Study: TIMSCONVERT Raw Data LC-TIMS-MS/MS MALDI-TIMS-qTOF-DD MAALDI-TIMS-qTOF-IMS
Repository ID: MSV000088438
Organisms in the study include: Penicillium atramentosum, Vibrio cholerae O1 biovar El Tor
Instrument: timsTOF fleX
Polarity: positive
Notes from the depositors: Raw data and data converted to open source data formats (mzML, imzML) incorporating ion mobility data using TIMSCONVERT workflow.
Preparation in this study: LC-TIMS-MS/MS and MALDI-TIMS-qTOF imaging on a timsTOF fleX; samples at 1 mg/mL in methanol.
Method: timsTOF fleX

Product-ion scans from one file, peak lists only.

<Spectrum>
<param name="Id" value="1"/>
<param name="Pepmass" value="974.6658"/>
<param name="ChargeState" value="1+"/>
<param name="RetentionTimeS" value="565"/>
<mz>101.096 101.098 101.099 103.076 103.078 133.087 133.089 145.123 145.124 145.126</mz>
<intensity>77 100 38 48 45 33 44 41 86 98</intensity>
</Spectrum>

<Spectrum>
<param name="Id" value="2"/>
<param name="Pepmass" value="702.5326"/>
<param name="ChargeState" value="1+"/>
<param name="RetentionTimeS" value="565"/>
<mz>99.120 133.087 133.089 163.074 406.762 702.524 702.528 702.532 702.536 702.541</mz>
<intensity>22 21 83 26 48 20 96 56 43 100</intensity>
</Spectrum>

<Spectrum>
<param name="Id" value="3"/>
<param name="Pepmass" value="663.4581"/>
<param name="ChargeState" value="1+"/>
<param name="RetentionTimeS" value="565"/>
<mz>125.139 207.119 407.186 497.206 514.275 585.321 645.397 663.459 663.463 663.467</mz>
<intensity>14 20 13 13 14 15 19 13 71 100</intensity>
</Spectrum>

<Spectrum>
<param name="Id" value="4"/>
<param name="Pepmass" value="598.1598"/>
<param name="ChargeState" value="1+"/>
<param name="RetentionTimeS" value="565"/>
<mz>101.098 101.099 102.069 131.091 133.087 133.089 145.124 145.126 147.103 285.719</mz>
<intensity>91 65 91 70 88 100 71 80 100 62</intensity>
</Spectrum>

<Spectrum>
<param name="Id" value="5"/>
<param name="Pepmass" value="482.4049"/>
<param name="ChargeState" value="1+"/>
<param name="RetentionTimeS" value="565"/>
<mz>283.181 465.375 465.378 465.382 465.385 465.389 466.385 466.388 482.406 482.410</mz>
<intensity>23 20 31 100 44 19 43 25 30 17</intensity>
</Spectrum>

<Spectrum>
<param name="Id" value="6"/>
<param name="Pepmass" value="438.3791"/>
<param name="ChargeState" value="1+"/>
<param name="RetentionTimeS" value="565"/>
<mz>181.197 239.147 239.150 239.152 421.354 421.357 421.360 422.356 422.360 422.363</mz>
<intensity>9 11 16 42 22 100 23 21 39 17</intensity>
</Spectrum>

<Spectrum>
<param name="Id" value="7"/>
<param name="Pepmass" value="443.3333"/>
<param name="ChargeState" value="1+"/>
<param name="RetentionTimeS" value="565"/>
<mz>107.089 109.103 120.082 209.119 321.153 323.153 342.203 379.220 443.334 443.337</mz>
<intensity>4 4 4 5 4 3 4 4 52 100</intensity>
</Spectrum>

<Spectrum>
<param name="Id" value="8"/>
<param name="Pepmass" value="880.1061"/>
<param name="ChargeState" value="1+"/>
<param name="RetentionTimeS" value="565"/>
<mz>101.098 101.099 103.076 133.089 145.123 145.124 145.126 145.128 147.103 880.119</mz>
<intensity>36 30 29 100 80 52 28 39 37 33</intensity>
</Spectrum>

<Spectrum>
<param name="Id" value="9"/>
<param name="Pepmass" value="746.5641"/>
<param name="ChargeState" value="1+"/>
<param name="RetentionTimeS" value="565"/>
<mz>113.136 133.087 133.089 133.091 263.145 467.266 596.407 712.414 746.561 746.565</mz>
<intensity>56 26 44 41 26 27 49 17 100 73</intensity>
</Spectrum>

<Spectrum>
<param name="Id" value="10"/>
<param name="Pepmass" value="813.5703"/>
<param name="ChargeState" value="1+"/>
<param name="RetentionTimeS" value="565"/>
<mz>101.061 101.096 101.098 103.076 133.087 145.123 145.124 692.445 813.575 813.580</mz>
<intensity>20 36 48 44 22 21 100 23 55 40</intensity>
</Spectrum>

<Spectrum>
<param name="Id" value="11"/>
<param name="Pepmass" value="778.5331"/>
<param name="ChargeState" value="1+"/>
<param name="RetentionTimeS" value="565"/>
<mz>103.078 133.087 133.091 189.149 291.221 298.190 305.874 450.976 527.598 778.533</mz>
<intensity>33 47 100 31 30 35 37 31 30 49</intensity>
</Spectrum>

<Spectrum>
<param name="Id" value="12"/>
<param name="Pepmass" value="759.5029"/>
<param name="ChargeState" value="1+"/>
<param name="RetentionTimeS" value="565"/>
<mz>101.099 103.076 103.078 103.079 131.109 133.087 133.089 145.126 177.117 279.215</mz>
<intensity>45 77 28 29 35 100 84 53 43 26</intensity>
</Spectrum>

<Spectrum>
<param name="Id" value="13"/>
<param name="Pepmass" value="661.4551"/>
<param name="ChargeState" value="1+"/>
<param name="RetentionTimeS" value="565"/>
<mz>101.063 101.096 103.078 133.089 147.103 147.105 324.230 329.223 432.307 661.458</mz>
<intensity>57 100 70 73 55 81 53 62 57 54</intensity>
</Spectrum>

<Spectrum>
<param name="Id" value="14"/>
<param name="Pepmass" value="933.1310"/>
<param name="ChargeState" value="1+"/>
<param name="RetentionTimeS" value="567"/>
<mz>101.098 133.089 145.124 147.105 179.116 930.640 930.645 930.654 931.141 931.161</mz>
<intensity>94 42 38 45 27 30 27 48 100 42</intensity>
</Spectrum>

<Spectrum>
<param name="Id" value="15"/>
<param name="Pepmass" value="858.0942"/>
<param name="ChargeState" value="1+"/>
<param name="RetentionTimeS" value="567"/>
<mz>101.096 101.098 103.076 117.091 133.087 133.089 145.124 858.098 858.102 858.107</mz>
<intensity>48 100 56 67 47 41 73 48 74 42</intensity>
</Spectrum>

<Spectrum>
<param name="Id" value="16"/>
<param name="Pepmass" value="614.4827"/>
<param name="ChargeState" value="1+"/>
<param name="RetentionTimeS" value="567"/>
<mz>133.089 422.801 597.457 597.461 597.465 598.461 598.465 614.483 614.487 614.491</mz>
<intensity>14 13 20 10 18 12 14 100 59 23</intensity>
</Spectrum>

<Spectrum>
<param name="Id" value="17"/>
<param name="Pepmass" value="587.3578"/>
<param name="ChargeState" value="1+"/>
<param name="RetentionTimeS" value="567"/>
<mz>121.068 163.078 177.129 178.136 207.103 263.168 264.166 315.183 475.228 475.238</mz>
<intensity>56 17 50 18 36 100 19 14 15 20</intensity>
</Spectrum>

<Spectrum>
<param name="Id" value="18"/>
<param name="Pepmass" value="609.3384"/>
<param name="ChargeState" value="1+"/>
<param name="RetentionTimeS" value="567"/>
<mz>102.069 147.105 189.151 191.127 197.149 256.180 343.232 609.339 609.343 609.347</mz>
<intensity>5 4 5 5 5 5 5 26 100 58</intensity>
</Spectrum>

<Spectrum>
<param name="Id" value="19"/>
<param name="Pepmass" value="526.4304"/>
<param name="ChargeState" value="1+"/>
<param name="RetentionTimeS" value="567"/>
<mz>133.087 271.271 509.398 509.405 509.409 509.412 510.412 526.426 526.430 526.433</mz>
<intensity>25 26 21 100 83 30 28 35 46 48</intensity>
</Spectrum>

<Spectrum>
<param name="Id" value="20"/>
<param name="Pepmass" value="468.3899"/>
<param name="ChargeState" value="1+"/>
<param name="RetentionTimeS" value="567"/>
<mz>133.089 177.115 257.251 283.179 284.180 301.279 451.365 452.370 453.375 468.393</mz>
<intensity>11 10 5 10 4 5 100 34 6 14</intensity>
</Spectrum>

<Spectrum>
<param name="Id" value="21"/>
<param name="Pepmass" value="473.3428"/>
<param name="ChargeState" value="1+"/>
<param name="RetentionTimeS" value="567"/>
<mz>161.095 193.125 255.122 297.138 379.168 473.342 473.345 473.348</mz>
<intensity>3 2 3 2 2 13 100 51</intensity>
</Spectrum>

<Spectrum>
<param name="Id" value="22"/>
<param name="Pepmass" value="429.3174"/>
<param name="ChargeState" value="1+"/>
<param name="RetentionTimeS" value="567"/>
<mz>109.105 110.069 131.086 159.085 194.108 245.232 286.194 309.280 429.319 429.322</mz>
<intensity>1 2 1 1 1 1 1 1 15 100</intensity>
</Spectrum>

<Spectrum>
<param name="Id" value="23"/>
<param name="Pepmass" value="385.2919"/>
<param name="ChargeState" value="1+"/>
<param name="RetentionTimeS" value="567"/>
<mz>384.287 385.173 385.232 385.291 385.294 385.298</mz>
<intensity>1 1 1 46 100 68</intensity>
</Spectrum>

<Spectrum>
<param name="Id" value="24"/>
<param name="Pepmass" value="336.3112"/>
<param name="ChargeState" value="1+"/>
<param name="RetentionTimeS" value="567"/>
<mz>133.087 133.089 151.096 151.098 151.100 169.199 319.284 319.287 319.289 319.292</mz>
<intensity>47 22 33 79 100 11 9 29 12 25</intensity>
</Spectrum>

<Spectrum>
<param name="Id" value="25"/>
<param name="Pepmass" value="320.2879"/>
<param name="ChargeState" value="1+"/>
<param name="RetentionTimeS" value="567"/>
<mz>99.117 107.062 113.134 113.139 133.087 133.089 151.096 151.098 151.100 320.293</mz>
<intensity>13 13 21 15 45 49 26 34 100 25</intensity>
</Spectrum>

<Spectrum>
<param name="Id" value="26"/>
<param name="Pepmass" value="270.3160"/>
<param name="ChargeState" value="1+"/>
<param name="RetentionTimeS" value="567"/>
<mz>109.105 184.211 186.224 270.317 270.319</mz>
<intensity>5 4 3 43 100</intensity>
</Spectrum>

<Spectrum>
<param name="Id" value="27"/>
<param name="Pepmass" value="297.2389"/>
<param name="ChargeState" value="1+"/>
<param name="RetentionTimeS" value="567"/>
<mz>165.167 279.228 297.238 297.241</mz>
<intensity>11 28 39 100</intensity>
</Spectrum>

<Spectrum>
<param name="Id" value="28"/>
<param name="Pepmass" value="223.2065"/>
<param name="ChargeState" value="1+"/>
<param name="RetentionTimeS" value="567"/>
<mz>95.085 107.087 109.065 111.119 125.098 153.130 154.133 223.203 223.208 223.210</mz>
<intensity>10 10 9 8 33 13 8 20 55 100</intensity>
</Spectrum>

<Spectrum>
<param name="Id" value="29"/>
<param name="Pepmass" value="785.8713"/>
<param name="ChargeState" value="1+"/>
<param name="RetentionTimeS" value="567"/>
<mz>101.061 101.096 103.076 103.079 133.087 133.089 145.123 145.124 507.681 784.187</mz>
<intensity>41 77 62 36 100 45 51 51 41 46</intensity>
</Spectrum>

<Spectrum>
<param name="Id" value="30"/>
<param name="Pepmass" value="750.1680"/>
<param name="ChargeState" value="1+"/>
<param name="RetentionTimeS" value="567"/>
<mz>101.060 101.098 103.075 103.078 117.093 131.071 133.087 145.124 748.518 750.171</mz>
<intensity>29 100 26 37 31 27 98 44 98 70</intensity>
</Spectrum>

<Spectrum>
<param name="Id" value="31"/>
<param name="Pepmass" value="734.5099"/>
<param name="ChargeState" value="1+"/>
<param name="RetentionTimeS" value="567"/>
<mz>101.096 101.098 103.076 103.078 133.087 133.089 145.123 145.124 734.507 734.516</mz>
<intensity>78 71 29 41 39 43 40 48 32 100</intensity>
</Spectrum>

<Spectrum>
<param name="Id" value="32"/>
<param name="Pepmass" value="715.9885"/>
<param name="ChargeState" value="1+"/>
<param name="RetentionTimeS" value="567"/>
<mz>101.061 101.096 101.098 103.076 103.078 133.085 133.087 133.089 145.124 147.103</mz>
<intensity>30 49 35 44 37 23 41 100 44 24</intensity>
</Spectrum>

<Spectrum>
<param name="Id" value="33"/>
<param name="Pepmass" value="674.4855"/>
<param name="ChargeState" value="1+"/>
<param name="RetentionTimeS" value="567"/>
<mz>101.096 101.098 103.078 103.079 133.087 145.123 672.215 674.478 674.483 674.491</mz>
<intensity>49 53 30 32 38 33 52 31 69 100</intensity>
</Spectrum>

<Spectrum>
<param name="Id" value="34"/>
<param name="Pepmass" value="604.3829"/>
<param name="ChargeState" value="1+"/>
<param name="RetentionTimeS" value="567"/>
<mz>121.068 177.129 177.132 207.103 263.165 263.168 604.379 604.383 604.387 604.391</mz>
<intensity>32 100 82 50 71 34 57 89 57 46</intensity>
</Spectrum>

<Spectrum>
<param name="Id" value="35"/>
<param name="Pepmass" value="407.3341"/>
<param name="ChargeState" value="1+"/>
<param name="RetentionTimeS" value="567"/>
<mz>103.039 117.091 133.087 133.089 177.117 237.162 239.155 240.148 258.253 407.339</mz>
<intensity>56 39 33 95 33 38 41 45 33 100</intensity>
</Spectrum>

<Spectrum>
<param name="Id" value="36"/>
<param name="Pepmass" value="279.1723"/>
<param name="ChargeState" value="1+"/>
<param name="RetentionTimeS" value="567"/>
<mz>103.057 105.072 115.053 117.069 117.071 117.074 145.069 173.100 233.133 279.175</mz>
<intensity>27 59 28 59 49 42 27 100 29 44</intensity>
</Spectrum>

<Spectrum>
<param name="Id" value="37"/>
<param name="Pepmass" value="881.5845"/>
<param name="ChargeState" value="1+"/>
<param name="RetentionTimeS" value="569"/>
<mz>131.109 133.089 177.111 183.144 465.310 607.920 878.638 879.641 881.573 881.587</mz>
<intensity>13 20 13 17 16 16 12 19 27 100</intensity>
</Spectrum>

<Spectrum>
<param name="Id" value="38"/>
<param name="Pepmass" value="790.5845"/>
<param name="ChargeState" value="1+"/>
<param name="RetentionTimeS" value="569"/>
<mz>103.076 113.134 133.087 141.167 161.125 411.271 520.572 775.572 790.585 790.590</mz>
<intensity>69 44 64 35 41 48 40 37 36 100</intensity>
</Spectrum>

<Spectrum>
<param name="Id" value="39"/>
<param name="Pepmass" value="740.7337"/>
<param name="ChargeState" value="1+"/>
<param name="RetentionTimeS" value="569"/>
<mz>133.085 300.719 455.322 459.327 529.029 651.421 651.441 655.194 702.046 733.989</mz>
<intensity>100 51 47 51 43 67 49 47 52 43</intensity>
</Spectrum>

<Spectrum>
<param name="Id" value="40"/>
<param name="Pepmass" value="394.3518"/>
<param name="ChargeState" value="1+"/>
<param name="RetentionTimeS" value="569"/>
<mz>133.087 133.089 177.117 195.124 195.126 195.128 377.327 377.330 377.333 378.331</mz>
<intensity>26 39 29 60 100 28 41 82 32 28</intensity>
</Spectrum>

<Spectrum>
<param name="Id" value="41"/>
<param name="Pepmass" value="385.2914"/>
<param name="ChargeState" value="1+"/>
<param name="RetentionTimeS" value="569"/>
<mz>135.080 325.133 385.294</mz>
<intensity>2 2 100</intensity>
</Spectrum>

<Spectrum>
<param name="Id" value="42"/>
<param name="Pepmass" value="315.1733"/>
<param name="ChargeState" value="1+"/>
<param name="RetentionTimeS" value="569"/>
<mz>115.057 115.060 117.069 117.071 117.072 117.074 118.085 119.050</mz>
<intensity>5 15 17 100 24 35 15 9</intensity>
</Spectrum>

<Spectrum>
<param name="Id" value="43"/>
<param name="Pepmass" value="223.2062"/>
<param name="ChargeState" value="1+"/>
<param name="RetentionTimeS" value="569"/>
<mz>95.048 97.068 105.074 107.087 109.067 117.077 139.115 223.208</mz>
<intensity>5 20 31 27 24 16 21 100</intensity>
</Spectrum>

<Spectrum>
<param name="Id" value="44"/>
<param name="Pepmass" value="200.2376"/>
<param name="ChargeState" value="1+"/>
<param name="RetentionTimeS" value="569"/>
<mz>116.144 116.146 200.239 200.241</mz>
<intensity>14 4 28 100</intensity>
</Spectrum>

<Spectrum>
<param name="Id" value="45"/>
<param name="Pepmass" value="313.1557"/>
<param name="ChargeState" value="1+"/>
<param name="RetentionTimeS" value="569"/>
<mz>100.982 100.993 107.075 118.080 131.051 161.101 177.127 177.129 181.018 204.094</mz>
<intensity>32 56 51 32 33 53 74 100 32 51</intensity>
</Spectrum>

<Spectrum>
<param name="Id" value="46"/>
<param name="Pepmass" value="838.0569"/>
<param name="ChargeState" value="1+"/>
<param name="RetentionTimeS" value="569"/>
<mz>101.096 101.098 103.076 133.087 145.124 189.151 835.592 835.597 836.086 836.099</mz>
<intensity>41 36 39 55 100 50 56 40 33 74</intensity>
</Spectrum>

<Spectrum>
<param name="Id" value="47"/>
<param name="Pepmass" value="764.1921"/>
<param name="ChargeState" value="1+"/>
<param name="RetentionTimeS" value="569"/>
<mz>101.098 101.099 103.076 103.078 133.087 133.089 145.123 147.103 161.121 764.203</mz>
<intensity>75 37 41 36 39 100 70 41 37 36</intensity>
</Spectrum>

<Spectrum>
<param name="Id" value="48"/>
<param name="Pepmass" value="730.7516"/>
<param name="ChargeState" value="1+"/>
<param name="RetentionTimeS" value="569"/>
<mz>101.096 101.098 102.071 103.076 133.085 133.087 133.089 133.091 145.124 730.760</mz>
<intensity>29 71 34 63 69 100 47 63 51 35</intensity>
</Spectrum>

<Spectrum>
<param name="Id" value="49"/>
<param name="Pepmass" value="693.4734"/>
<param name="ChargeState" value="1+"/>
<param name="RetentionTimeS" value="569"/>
<mz>101.061 101.098 101.099 103.076 133.089 145.124 145.126 191.129 322.741 592.138</mz>
<intensity>28 66 31 42 48 100 31 30 32 30</intensity>
</Spectrum>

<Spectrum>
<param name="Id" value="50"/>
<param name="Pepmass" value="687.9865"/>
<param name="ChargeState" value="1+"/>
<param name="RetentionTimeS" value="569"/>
<mz>101.061 101.096 101.098 103.076 103.078 133.087 133.089 145.124 189.151 685.828</mz>
<intensity>36 29 86 27 38 60 100 43 54 37</intensity>
</Spectrum>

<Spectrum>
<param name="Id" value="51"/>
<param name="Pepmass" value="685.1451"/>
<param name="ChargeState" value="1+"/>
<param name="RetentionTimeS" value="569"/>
<mz>101.098 101.099 103.076 103.078 133.087 133.089 145.124 147.103 679.808 683.476</mz>
<intensity>100 27 23 48 65 38 38 31 29 31</intensity>
</Spectrum>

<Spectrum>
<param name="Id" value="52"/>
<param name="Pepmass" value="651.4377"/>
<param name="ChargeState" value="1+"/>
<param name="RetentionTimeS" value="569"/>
<mz>101.061 101.098 133.087 133.089 134.090 145.124 145.126 177.115 271.701 382.675</mz>
<intensity>92 100 88 65 49 55 42 40 45 39</intensity>
</Spectrum>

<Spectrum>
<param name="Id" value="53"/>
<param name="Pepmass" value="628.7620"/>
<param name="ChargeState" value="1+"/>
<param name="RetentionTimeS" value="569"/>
<mz>101.096 101.098 103.076 103.078 117.095 133.087 133.089 378.261 626.781 628.761</mz>
<intensity>100 52 84 70 33 33 47 37 53 31</intensity>
</Spectrum>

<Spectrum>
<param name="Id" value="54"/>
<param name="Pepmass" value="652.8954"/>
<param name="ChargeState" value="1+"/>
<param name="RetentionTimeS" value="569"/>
<mz>105.069 105.070 105.072 145.121 289.186 482.288 548.842 549.342 600.865 601.372</mz>
<intensity>12 66 100 11 16 12 26 20 16 18</intensity>
</Spectrum>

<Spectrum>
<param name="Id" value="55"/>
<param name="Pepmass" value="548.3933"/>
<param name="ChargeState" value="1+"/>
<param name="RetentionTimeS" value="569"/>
<mz>101.096 101.098 101.099 133.089 145.126 177.115 203.167 247.190 278.708 310.209</mz>
<intensity>55 54 60 100 39 40 43 47 48 42</intensity>
</Spectrum>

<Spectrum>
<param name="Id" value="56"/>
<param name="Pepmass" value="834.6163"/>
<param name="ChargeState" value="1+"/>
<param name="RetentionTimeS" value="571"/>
<mz>97.102 113.134 117.089 125.132 132.112 434.284 777.466 834.610 834.615 834.620</mz>
<intensity>55 57 45 30 48 43 40 39 75 100</intensity>
</Spectrum>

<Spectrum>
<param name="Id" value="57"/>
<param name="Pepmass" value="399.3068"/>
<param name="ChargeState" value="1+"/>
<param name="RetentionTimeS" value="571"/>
<mz>105.036 107.051 117.074 121.066 123.047 135.083 139.076 399.303 399.307 399.310</mz>
<intensity>20 22 20 28 20 19 25 56 94 100</intensity>
</Spectrum>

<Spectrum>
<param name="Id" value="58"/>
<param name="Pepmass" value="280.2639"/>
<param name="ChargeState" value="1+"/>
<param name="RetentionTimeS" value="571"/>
<mz>95.085 95.090 133.105 133.113 179.184 245.232 263.237 263.245 280.264 280.267</mz>
<intensity>29 57 26 35 32 66 41 31 29 100</intensity>
</Spectrum>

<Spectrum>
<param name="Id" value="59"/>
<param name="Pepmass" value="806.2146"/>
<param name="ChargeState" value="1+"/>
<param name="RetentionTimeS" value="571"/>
<mz>101.096 117.057 124.084 133.087 133.089 234.176 248.198 313.911 384.244 577.077</mz>
<intensity>83 54 54 100 88 65 60 58 55 64</intensity>
</Spectrum>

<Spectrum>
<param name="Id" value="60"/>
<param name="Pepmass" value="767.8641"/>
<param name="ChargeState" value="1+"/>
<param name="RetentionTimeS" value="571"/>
<mz>101.098 117.093 133.087 133.089 145.124 145.126 147.105 189.151 767.864 767.868</mz>
<intensity>66 23 34 100 32 39 24 26 23 52</intensity>
</Spectrum>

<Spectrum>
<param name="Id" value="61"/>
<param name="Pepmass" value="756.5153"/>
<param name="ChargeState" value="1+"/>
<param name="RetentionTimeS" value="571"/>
<mz>101.061 101.096 101.098 103.076 133.089 143.110 145.124 145.126 147.105 189.149</mz>
<intensity>67 47 79 57 89 47 85 100 73 65</intensity>
</Spectrum>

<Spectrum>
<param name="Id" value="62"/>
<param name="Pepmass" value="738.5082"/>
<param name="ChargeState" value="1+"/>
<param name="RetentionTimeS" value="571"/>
<mz>101.060 101.061 101.098 102.069 103.076 103.078 159.107 292.209 404.277 419.267</mz>
<intensity>43 51 100 55 62 63 39 47 50 43</intensity>
</Spectrum>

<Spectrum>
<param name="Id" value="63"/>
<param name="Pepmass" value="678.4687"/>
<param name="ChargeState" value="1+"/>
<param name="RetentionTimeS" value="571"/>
<mz>101.061 103.076 129.094 133.089 145.124 147.103 203.170 221.142 269.154 285.703</mz>
<intensity>64 71 53 100 84 73 51 63 63 51</intensity>
</Spectrum>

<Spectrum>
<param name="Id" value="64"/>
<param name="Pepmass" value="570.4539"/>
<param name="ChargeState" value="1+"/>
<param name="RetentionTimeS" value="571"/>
<mz>133.089 251.167 419.196 553.431 553.435 554.439 554.446 570.453 570.456 570.460</mz>
<intensity>24 15 17 16 39 25 14 20 100 21</intensity>
</Spectrum>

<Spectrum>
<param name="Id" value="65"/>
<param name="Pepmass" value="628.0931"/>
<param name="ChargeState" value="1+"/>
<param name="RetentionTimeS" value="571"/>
<mz>101.096 101.098 103.078 133.087 133.089 145.124 145.126 626.445 628.096 628.100</mz>
<intensity>84 60 100 61 71 69 46 80 64 62</intensity>
</Spectrum>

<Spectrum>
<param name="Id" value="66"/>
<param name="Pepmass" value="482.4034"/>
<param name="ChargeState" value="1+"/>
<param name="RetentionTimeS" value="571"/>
<mz>271.268 283.179 283.181 465.375 465.378 465.382 465.385 465.392 466.385 482.406</mz>
<intensity>43 100 58 46 97 85 86 47 69 95</intensity>
</Spectrum>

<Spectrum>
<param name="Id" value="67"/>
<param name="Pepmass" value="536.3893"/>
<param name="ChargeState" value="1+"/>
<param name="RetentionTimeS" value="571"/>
<mz>101.098 133.085 133.089 213.141 221.140 428.265 436.767 436.773 436.777 436.780</mz>
<intensity>38 64 65 47 46 47 41 46 92 100</intensity>
</Spectrum>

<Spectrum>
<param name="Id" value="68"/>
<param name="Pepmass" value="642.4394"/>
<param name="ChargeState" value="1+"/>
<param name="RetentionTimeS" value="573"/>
<mz>209.196 227.199 227.204 295.231 371.234 451.218 475.155 510.415 534.261 642.446</mz>
<intensity>22 36 18 22 35 25 45 21 18 100</intensity>
</Spectrum>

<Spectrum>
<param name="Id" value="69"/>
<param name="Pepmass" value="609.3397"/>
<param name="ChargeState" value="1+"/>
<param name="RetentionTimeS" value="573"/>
<mz>101.061 101.096 103.076 133.087 177.113 285.201 609.335 609.339 609.343 609.347</mz>
<intensity>10 9 13 20 13 9 32 49 100 33</intensity>
</Spectrum>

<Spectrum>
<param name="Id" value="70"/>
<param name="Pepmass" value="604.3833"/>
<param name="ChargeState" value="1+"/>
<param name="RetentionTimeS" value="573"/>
<mz>121.064 177.129 207.106 259.863 263.165 475.228 475.234 531.303 604.387 604.391</mz>
<intensity>27 58 26 21 19 19 30 31 100 18</intensity>
</Spectrum>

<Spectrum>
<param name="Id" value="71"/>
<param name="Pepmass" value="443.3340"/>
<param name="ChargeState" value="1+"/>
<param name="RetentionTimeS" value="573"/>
<mz>105.072 121.068 157.102 182.083 193.072 221.123 396.249 443.334 443.337 443.340</mz>
<intensity>13 13 16 14 15 14 13 60 100 49</intensity>
</Spectrum>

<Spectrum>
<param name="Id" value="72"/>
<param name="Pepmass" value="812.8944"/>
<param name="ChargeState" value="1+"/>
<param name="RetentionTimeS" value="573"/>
<mz>101.096 118.082 129.092 133.087 133.089 145.121 177.115 322.732 411.938 519.340</mz>
<intensity>74 33 39 60 100 37 41 35 44 33</intensity>
</Spectrum>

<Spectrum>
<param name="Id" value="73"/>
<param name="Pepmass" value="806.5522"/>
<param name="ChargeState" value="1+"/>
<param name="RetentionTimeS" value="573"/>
<mz>101.098 103.076 131.089 133.085 133.087 133.089 203.167 203.170 500.019 649.781</mz>
<intensity>39 49 26 45 34 100 36 27 33 27</intensity>
</Spectrum>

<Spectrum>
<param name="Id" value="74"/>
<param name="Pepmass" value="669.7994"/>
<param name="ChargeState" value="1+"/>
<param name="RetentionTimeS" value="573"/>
<mz>101.096 101.099 103.076 103.078 133.087 133.089 145.123 145.124 189.151 271.703</mz>
<intensity>40 54 41 100 66 100 47 41 69 61</intensity>
</Spectrum>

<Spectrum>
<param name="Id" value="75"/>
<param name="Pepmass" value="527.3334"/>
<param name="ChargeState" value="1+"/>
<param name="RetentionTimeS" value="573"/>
<mz>133.089 186.131 404.207 409.245 418.226 436.242 509.416 510.333 510.415 511.312</mz>
<intensity>52 41 41 53 36 64 56 42 100 39</intensity>
</Spectrum>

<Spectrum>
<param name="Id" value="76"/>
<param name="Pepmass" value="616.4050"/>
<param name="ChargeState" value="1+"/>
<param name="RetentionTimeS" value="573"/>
<mz>101.098 103.075 133.087 133.089 145.123 145.124 147.103 282.849 303.703 616.408</mz>
<intensity>100 25 47 43 28 44 28 30 38 66</intensity>
</Spectrum>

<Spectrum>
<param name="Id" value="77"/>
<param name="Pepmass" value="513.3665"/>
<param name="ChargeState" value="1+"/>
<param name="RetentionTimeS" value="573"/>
<mz>105.070 133.087 133.089 189.151 205.145 208.139 255.175 333.711 485.319 495.872</mz>
<intensity>100 76 92 83 82 78 67 60 69 59</intensity>
</Spectrum>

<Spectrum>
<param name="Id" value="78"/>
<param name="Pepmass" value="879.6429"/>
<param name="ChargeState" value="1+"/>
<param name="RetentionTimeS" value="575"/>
<mz>113.062 117.112 131.073 133.087 134.093 175.095 177.113 213.081 679.412 879.645</mz>
<intensity>7 11 4 100 5 11 30 7 8 25</intensity>
</Spectrum>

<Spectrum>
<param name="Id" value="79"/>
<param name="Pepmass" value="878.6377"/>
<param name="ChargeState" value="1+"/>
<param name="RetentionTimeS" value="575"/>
<mz>99.118 101.060 133.087 133.089 134.092 177.117 878.633 878.638 878.643 878.647</mz>
<intensity>12 14 28 39 15 16 41 44 100 56</intensity>
</Spectrum>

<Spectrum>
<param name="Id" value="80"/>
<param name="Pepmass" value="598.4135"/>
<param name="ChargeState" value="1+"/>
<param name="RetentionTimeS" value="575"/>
<mz>95.087 101.096 227.204 228.205 390.195 477.276 494.272 598.411 598.415 598.419</mz>
<intensity>33 33 28 28 34 26 30 35 100 31</intensity>
</Spectrum>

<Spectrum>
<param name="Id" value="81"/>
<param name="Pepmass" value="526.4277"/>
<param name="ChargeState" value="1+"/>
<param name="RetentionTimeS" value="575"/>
<mz>133.089 408.242 436.235 436.239 437.239 509.405 509.409 510.305 526.426 526.433</mz>
<intensity>36 30 100 68 30 85 90 29 46 51</intensity>
</Spectrum>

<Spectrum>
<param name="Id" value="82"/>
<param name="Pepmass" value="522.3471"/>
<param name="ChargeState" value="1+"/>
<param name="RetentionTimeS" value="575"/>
<mz>101.099 105.072 133.085 145.123 145.124 177.115 205.148 252.172 317.209 339.225</mz>
<intensity>82 48 44 81 100 66 46 46 40 42</intensity>
</Spectrum>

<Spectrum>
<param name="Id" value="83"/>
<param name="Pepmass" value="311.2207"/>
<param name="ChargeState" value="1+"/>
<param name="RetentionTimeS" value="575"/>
<mz>95.087 107.087 107.089 123.081 135.083 181.084 181.086 181.088 181.091 182.094</mz>
<intensity>28 16 22 30 20 31 21 100 44 15</intensity>
</Spectrum>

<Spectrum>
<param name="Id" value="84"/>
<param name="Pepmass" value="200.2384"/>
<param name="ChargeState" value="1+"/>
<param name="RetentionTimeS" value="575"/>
<mz>116.137 116.144 117.148 200.239 200.241</mz>
<intensity>6 12 4 18 100</intensity>
</Spectrum>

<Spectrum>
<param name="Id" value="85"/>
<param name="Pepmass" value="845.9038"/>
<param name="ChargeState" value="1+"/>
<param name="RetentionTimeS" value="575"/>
<mz>101.098 103.076 103.078 103.079 133.087 133.089 145.123 145.124 147.103 474.573</mz>
<intensity>67 71 74 48 100 88 98 38 49 41</intensity>
</Spectrum>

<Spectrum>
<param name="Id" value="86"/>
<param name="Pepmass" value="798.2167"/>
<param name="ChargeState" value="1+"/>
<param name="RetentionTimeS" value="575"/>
<mz>101.096 101.098 103.076 103.078 133.085 133.087 133.089 145.123 145.124 145.126</mz>
<intensity>26 100 37 50 36 56 42 33 48 46</intensity>
</Spectrum>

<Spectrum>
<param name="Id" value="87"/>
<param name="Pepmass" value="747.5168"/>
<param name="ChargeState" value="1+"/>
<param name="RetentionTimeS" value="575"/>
<mz>101.096 101.098 101.099 102.071 103.076 133.087 133.089 145.124 147.103 446.814</mz>
<intensity>45 100 36 32 53 68 33 77 43 32</intensity>
</Spectrum>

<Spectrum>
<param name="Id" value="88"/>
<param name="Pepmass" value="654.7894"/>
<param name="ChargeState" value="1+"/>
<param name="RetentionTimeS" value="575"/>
<mz>101.096 101.098 103.076 103.078 103.079 117.095 133.087 133.089 145.126 147.105</mz>
<intensity>36 60 23 26 27 21 45 100 40 43</intensity>
</Spectrum>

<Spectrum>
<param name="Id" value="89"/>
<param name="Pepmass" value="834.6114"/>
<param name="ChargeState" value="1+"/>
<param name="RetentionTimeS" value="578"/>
<mz>133.087 133.089 133.091 155.074 177.117 177.119 540.011 834.610 834.615 834.620</mz>
<intensity>28 35 38 9 9 12 10 34 68 100</intensity>
</Spectrum>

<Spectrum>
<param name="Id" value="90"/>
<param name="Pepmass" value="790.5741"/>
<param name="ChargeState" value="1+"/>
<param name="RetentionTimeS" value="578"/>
<mz>99.117 129.094 133.087 133.160 134.092 177.115 221.135 591.354 591.366 592.361</mz>
<intensity>9 8 100 7 15 16 6 8 17 9</intensity>
</Spectrum>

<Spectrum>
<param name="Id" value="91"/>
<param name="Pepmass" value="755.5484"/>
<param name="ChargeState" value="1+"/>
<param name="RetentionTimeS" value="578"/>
<mz>101.098 101.101 116.081 117.093 157.122 248.180 279.196 333.232 431.295 547.336</mz>
<intensity>100 32 43 54 62 39 35 31 31 36</intensity>
</Spectrum>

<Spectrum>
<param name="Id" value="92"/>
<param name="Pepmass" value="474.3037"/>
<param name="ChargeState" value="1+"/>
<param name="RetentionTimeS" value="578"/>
<mz>161.099 189.096 190.097 291.161 295.193 323.190 355.210 383.210 397.260 425.255</mz>
<intensity>65 40 30 67 37 100 37 88 74 55</intensity>
</Spectrum>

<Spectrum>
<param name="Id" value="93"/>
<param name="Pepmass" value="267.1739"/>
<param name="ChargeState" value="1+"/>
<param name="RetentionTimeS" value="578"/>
<mz>104.064 105.075 117.074 119.088 120.089 184.833 249.162 267.172</mz>
<intensity>11 7 10 100 9 6 6 11</intensity>
</Spectrum>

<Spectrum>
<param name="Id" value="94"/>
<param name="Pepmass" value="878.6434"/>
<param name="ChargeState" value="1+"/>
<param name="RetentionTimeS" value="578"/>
<mz>97.102 99.120 133.087 177.117 178.115 221.140 679.404 679.412 862.617 878.643</mz>
<intensity>9 12 100 27 10 9 10 8 7 84</intensity>
</Spectrum>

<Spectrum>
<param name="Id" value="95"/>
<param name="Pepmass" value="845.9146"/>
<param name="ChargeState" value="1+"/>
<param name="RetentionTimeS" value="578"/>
<mz>101.098 101.099 101.101 103.076 103.078 133.085 133.087 133.089 145.124 147.105</mz>
<intensity>79 25 25 33 45 34 100 62 45 29</intensity>
</Spectrum>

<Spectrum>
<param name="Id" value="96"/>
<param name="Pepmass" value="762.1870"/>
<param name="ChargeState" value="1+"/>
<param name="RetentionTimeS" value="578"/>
<mz>101.096 101.098 103.078 103.079 117.093 133.087 133.089 145.124 291.218 762.195</mz>
<intensity>28 60 57 27 29 100 46 46 28 31</intensity>
</Spectrum>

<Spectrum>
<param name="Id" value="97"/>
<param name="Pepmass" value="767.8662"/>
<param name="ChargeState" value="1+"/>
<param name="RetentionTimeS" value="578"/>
<mz>103.079 109.078 133.087 133.089 145.123 191.132 245.155 352.763 364.014 767.868</mz>
<intensity>87 69 78 91 77 100 73 69 64 70</intensity>
</Spectrum>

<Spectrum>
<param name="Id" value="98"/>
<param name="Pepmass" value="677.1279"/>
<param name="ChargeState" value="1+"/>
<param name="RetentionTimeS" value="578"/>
<mz>101.096 101.098 103.078 133.089 145.124 675.139 675.143 675.476 675.480 677.128</mz>
<intensity>48 94 64 45 81 100 41 85 60 95</intensity>
</Spectrum>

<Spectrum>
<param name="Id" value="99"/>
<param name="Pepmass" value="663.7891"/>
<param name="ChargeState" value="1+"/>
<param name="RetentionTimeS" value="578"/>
<mz>101.095 101.098 103.076 103.078 133.087 145.126 177.115 203.170 291.221 392.938</mz>
<intensity>56 91 70 78 100 52 88 54 53 66</intensity>
</Spectrum>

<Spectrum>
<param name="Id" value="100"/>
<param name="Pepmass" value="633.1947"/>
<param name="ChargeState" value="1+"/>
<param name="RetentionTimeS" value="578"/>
<mz>101.098 133.089 149.024 149.026 149.028 561.142 633.191 633.195 633.199 633.203</mz>
<intensity>10 14 47 100 22 11 13 22 27 44</intensity>
</Spectrum>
